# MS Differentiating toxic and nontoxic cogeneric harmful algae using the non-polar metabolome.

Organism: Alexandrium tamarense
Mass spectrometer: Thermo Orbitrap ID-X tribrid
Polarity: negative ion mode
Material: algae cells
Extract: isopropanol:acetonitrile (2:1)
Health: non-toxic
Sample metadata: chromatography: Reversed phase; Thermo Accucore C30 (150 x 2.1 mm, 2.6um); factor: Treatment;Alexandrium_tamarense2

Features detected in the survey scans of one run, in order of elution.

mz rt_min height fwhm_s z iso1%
803.426 2.23 5.9e5 4 1 45
339.232 2.23 5.1e5 3 - -
708.888 2.23 4.7e5 4 - -
727.226 2.23 3.5e5 3 1 37
404.302 2.23 3.2e5 3 - -
853.478 2.23 2.8e5 3 1 70
552.332 2.23 2.7e5 7 - -
747.289 2.23 2.4e5 3 - -
885.409 2.23 2.0e5 3 1 64
756.423 2.23 1.7e5 8 - -
956.516 2.23 1.6e5 8 1 55
926.531 2.23 1.4e5 15 - -
667.362 2.23 1.4e5 4 - -
594.349 2.23 1.2e5 2 - -
719.140 2.23 1.2e5 3 - -
816.512 2.24 6.1e5 3 1 37
907.510 2.24 5.0e5 7 1 63
658.372 2.24 4.3e5 3 - -
1756.116 2.24 3.5e5 3 1 90
758.439 2.24 3.2e5 7 1 39
1710.109 2.24 2.5e5 3 1 95
839.441 2.24 2.2e5 4 - -
749.426 2.24 1.7e5 2 1 49
710.448 2.24 1.6e5 4 - -
829.466 2.24 1.5e5 2 - -
803.472 2.24 1.5e5 3 1 40
835.477 2.24 1.4e5 2 - -
503.323 2.24 1.4e5 3 - -
396.320 2.24 1.3e5 7 - -
611.452 2.24 1.2e5 23 - -
825.444 2.25 6.4e5 4 1 59
912.935 2.25 5.9e5 9 1 18
882.574 2.25 4.3e5 3 1 45
277.218 2.25 4.2e5 4 - -
781.436 2.25 3.0e5 9 1 63
482.349 2.25 2.9e5 3 - -
797.473 2.25 2.9e5 4 1 62
926.600 2.25 2.9e5 4 1 54
657.404 2.25 2.9e5 5 1 35
355.285 2.25 2.8e5 8 - -
